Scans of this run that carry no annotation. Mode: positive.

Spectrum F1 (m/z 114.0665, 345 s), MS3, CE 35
(109.0326 : 82)
(104.4038 : 85)
(104.1006 : 91)
(95.5748 : 87)
(90.3515 : 78)
(87.4433 : 89)
(79.7878 : 92)
(74.2460 : 83)
(73.1818 : 77)
(72.6310 : 80)
(69.8601 : 83)
(67.4368 : 80)
(64.1188 : 81)
(62.8815 : 100)
(61.8279 : 92)
(58.7248 : 88)
(57.7963 : 93)
(56.6635 : 84)

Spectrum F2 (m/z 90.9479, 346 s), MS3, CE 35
(76.3687 : 100)
(60.3209 : 97)

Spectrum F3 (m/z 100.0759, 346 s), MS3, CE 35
(100.0758 : 100)
(69.1171 : 6)
(56.0497 : 53)
(55.0547 : 12)

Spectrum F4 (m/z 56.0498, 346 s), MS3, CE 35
(56.0499 : 100)
(55.8674 : 24)

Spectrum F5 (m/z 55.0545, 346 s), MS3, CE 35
(50.8650 : 100)
(50.0365 : 66)

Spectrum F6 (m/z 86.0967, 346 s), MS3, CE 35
(86.0973 : 100)
(83.7196 : 71)
(81.9559 : 64)
(81.3293 : 83)
(77.5392 : 68)
(75.7232 : 70)
(74.8833 : 70)
(72.0595 : 64)
(71.0071 : 76)
(70.9984 : 67)
(69.6177 : 79)
(69.0328 : 89)
(68.8978 : 72)
(64.9951 : 70)
(64.5011 : 72)
(63.1202 : 67)
(61.7695 : 75)
(59.2409 : 74)
(56.5447 : 68)
(54.7569 : 70)
(53.7982 : 70)
(53.0270 : 71)
(51.9742 : 66)
(51.9672 : 72)
(51.8696 : 73)
(51.5250 : 69)
(50.5112 : 71)
(50.1625 : 71)

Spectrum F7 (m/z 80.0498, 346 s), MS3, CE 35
(80.0497 : 100)
(53.0389 : 18)

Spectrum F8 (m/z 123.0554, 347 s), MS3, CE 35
(123.0561 : 100)
(80.0498 : 83)
(78.0351 : 25)
(56.0165 : 26)

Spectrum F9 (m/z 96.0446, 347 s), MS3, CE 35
(96.0450 : 100)
(78.0342 : 40)
(53.9460 : 22)

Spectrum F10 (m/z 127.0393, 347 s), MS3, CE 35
(127.0389 : 100)
(109.0285 : 8)
(55.0180 : 6)
(53.0389 : 11)
(51.3225 : 3)

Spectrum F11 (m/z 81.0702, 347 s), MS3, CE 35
(81.0702 : 73)
(79.0547 : 88)
(53.0390 : 100)

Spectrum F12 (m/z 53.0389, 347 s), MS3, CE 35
(53.0390 : 46)
(51.0234 : 100)

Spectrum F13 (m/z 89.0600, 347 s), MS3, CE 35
(87.4157 : 76)
(87.1301 : 92)
(86.3942 : 73)
(75.4414 : 95)
(75.3408 : 100)
(69.2675 : 75)
(64.7720 : 75)

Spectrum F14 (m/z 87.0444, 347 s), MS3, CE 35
(56.7184 : 100)

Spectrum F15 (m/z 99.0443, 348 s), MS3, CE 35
(99.0448 : 100)
(59.5239 : 37)
(55.0182 : 59)
(53.0388 : 54)

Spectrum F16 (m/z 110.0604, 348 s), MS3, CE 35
(110.0606 : 100)
(102.2451 : 31)
(61.3128 : 27)

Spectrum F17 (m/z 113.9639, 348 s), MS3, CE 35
(112.3680 : 9)
(110.9272 : 10)
(110.2521 : 10)
(106.0353 : 8)
(102.1827 : 9)
(100.6158 : 9)
(93.8139 : 10)
(92.3388 : 9)
(89.6326 : 10)
(89.6205 : 10)
(82.9168 : 10)
(82.0438 : 10)
(77.6826 : 9)
(76.2199 : 9)
(74.5012 : 9)
(73.7668 : 10)
(72.9374 : 100)
(67.7943 : 10)
(59.9457 : 11)
(58.1079 : 11)
(58.0757 : 8)
(54.7590 : 9)
(50.3285 : 10)

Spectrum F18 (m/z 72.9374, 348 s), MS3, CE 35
(72.9377 : 100)
(55.9346 : 56)

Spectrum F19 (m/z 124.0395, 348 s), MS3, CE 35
(124.0393 : 100)
(113.7368 : 4)
(96.0446 : 13)
(94.6780 : 5)
(80.0496 : 46)
(78.0338 : 24)

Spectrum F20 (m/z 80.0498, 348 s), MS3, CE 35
(80.0497 : 100)
(53.0386 : 16)
(53.0336 : 3)

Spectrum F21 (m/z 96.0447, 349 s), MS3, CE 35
(96.0446 : 100)
(78.0343 : 19)
(68.0498 : 10)
(62.7134 : 4)

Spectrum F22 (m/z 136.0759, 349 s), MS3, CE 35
(136.0754 : 56)
(108.0806 : 10)
(108.0455 : 8)
(95.0493 : 36)
(93.0704 : 20)
(93.0577 : 10)
(91.0543 : 84)
(81.0701 : 6)
(79.0541 : 6)
(77.0387 : 100)
(67.6435 : 6)
(65.0394 : 8)
(55.0237 : 6)

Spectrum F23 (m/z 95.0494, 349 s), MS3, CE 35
(95.0494 : 93)
(85.9307 : 14)
(77.0390 : 100)

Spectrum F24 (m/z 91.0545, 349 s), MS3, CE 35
(91.0544 : 100)
(65.0388 : 64)

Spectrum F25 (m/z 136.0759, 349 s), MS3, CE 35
(136.0757 : 67)
(108.0820 : 15)
(95.0494 : 37)
(93.0703 : 23)
(93.0579 : 14)
(91.0545 : 74)
(87.4650 : 7)
(77.0388 : 100)
(65.0388 : 13)
(61.5657 : 8)
(54.7073 : 8)
(51.4468 : 6)

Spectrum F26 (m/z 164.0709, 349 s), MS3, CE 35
(152.7982 : 95)
(104.8775 : 83)
(92.2502 : 96)
(75.1666 : 81)
(65.3628 : 100)

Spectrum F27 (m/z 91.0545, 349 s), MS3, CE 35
(91.0541 : 100)
(75.9951 : 18)
(65.0389 : 61)
(59.9482 : 16)

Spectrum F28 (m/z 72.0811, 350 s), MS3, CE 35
(72.0810 : 100)
(70.0653 : 24)
(66.1548 : 4)
(57.0575 : 25)
(56.0500 : 10)
(55.0546 : 10)

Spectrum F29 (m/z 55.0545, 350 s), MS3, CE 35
(52.0567 : 92)
(51.4269 : 81)
(51.2514 : 100)

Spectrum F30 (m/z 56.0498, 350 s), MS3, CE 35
(56.0500 : 100)
(53.4941 : 27)
(50.6550 : 25)

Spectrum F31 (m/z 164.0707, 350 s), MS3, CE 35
(164.0725 : 2)
(148.1755 : 3)
(136.0757 : 100)
(126.0562 : 4)
(122.0605 : 4)
(108.0811 : 6)
(108.0444 : 3)
(95.0495 : 10)
(93.0698 : 11)
(93.0582 : 3)
(91.0544 : 15)
(79.0540 : 3)
(77.0388 : 10)

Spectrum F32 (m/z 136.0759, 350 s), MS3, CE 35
(136.0759 : 100)
(120.9595 : 9)
(108.0807 : 10)
(108.0451 : 11)
(95.0495 : 58)
(93.0705 : 27)
(93.0581 : 11)
(91.0546 : 85)
(81.0701 : 10)
(77.0389 : 72)
(56.0134 : 8)
(50.1083 : 8)

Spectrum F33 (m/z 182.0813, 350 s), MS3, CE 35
(178.3050 : 47)
(178.2695 : 100)
(148.1809 : 55)
(138.9588 : 31)
(68.0043 : 28)
(59.0410 : 25)
(50.5566 : 24)

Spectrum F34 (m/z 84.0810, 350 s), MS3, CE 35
(84.0810 : 100)
(82.0655 : 9)
(56.0497 : 36)
(55.0547 : 4)

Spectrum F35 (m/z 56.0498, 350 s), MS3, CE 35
(53.6098 : 100)

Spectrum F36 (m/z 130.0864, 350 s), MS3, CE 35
(93.3605 : 92)
(84.0818 : 100)
(53.7865 : 78)

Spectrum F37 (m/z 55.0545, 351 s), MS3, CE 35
(50.9848 : 100)
(50.0878 : 97)

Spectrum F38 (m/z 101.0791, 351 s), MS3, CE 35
(87.9700 : 100)
(60.7413 : 86)

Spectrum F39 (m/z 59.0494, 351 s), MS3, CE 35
(55.9387 : 75)
(55.6611 : 80)
(51.3408 : 100)
(51.1735 : 75)
(50.7820 : 81)
(50.3251 : 77)

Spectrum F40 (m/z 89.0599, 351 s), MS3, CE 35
(86.2830 : 78)
(85.7317 : 86)
(85.6947 : 100)
(83.3907 : 96)
(82.8825 : 82)
(82.7372 : 98)
(80.4915 : 93)
(80.3815 : 89)
(78.8038 : 86)
(75.5306 : 70)
(73.7537 : 88)
(69.4979 : 92)
(69.1474 : 93)
(68.2479 : 94)
(67.0610 : 90)
(63.5458 : 82)

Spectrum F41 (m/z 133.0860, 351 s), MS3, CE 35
(94.1313 : 81)
(89.0599 : 100)
(73.9936 : 66)

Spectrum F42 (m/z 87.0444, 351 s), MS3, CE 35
(85.4789 : 91)
(83.9245 : 90)
(79.8937 : 92)
(73.9334 : 100)
(72.5199 : 87)
(68.5448 : 86)
(66.0833 : 69)
(65.6631 : 86)
(64.9109 : 81)
(61.8553 : 91)
(60.9982 : 82)
(59.9783 : 90)
(59.4696 : 96)
(58.9821 : 87)
(57.4422 : 77)
(56.4709 : 87)
(53.9409 : 94)
(52.6724 : 72)
(52.0398 : 76)

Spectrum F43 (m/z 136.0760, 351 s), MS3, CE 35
(123.8211 : 99)
(56.0950 : 100)

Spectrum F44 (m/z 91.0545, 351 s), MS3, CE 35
(91.0545 : 100)
(83.3971 : 14)
(65.0389 : 59)
(61.6723 : 17)

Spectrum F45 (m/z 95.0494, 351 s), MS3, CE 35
(95.0495 : 69)
(92.8840 : 28)
(77.0386 : 100)
(67.1345 : 30)

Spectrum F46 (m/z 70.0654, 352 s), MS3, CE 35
(70.0653 : 100)
(67.4846 : 6)
(66.1886 : 6)
(65.7822 : 5)
(62.5448 : 6)
(60.0159 : 6)
(59.8549 : 6)
(58.2151 : 5)
(58.0180 : 6)
(57.5885 : 4)
(54.5352 : 6)
(52.7792 : 5)
(52.1598 : 5)
(51.5530 : 6)
(51.5130 : 5)
(50.7618 : 5)

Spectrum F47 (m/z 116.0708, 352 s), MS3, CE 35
(114.0145 : 87)
(111.8304 : 98)
(107.4116 : 91)
(102.3139 : 100)
(91.1080 : 95)
(85.1129 : 74)
(84.4416 : 89)
(81.3960 : 83)
(77.5793 : 82)
(76.7993 : 87)
(73.4247 : 96)
(68.8653 : 83)
(66.4853 : 88)
(66.2144 : 86)
(57.9279 : 75)
(56.4864 : 96)
(56.2376 : 99)
(52.7095 : 96)
(52.1198 : 79)
(51.8916 : 79)

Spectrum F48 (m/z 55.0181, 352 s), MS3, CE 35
(53.1754 : 78)
(51.9532 : 100)

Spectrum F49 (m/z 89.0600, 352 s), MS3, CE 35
(79.4410 : 80)
(77.5425 : 83)
(74.6929 : 80)
(74.2308 : 85)
(68.7439 : 100)
(67.1121 : 89)
(66.2072 : 94)
(65.2934 : 73)
(64.1003 : 85)
(61.9616 : 85)

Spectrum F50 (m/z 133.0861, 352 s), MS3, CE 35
(124.9439 : 100)
(89.7969 : 80)

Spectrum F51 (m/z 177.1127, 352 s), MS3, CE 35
(148.1746 : 100)
(119.7355 : 46)
(70.7343 : 46)

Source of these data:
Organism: Homo sapiens
Instrument: Thermo Fusion Tribrid Orbitrap
Extract: 80% methanol with 0.1% formic acid
Material: feces
Sample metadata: treatment: defined diet; chromatography: Reversed phase; BEH C18 column (2.1 × 100 mm, 1.7 µm particle size; )
Title: Global profiling for human feces
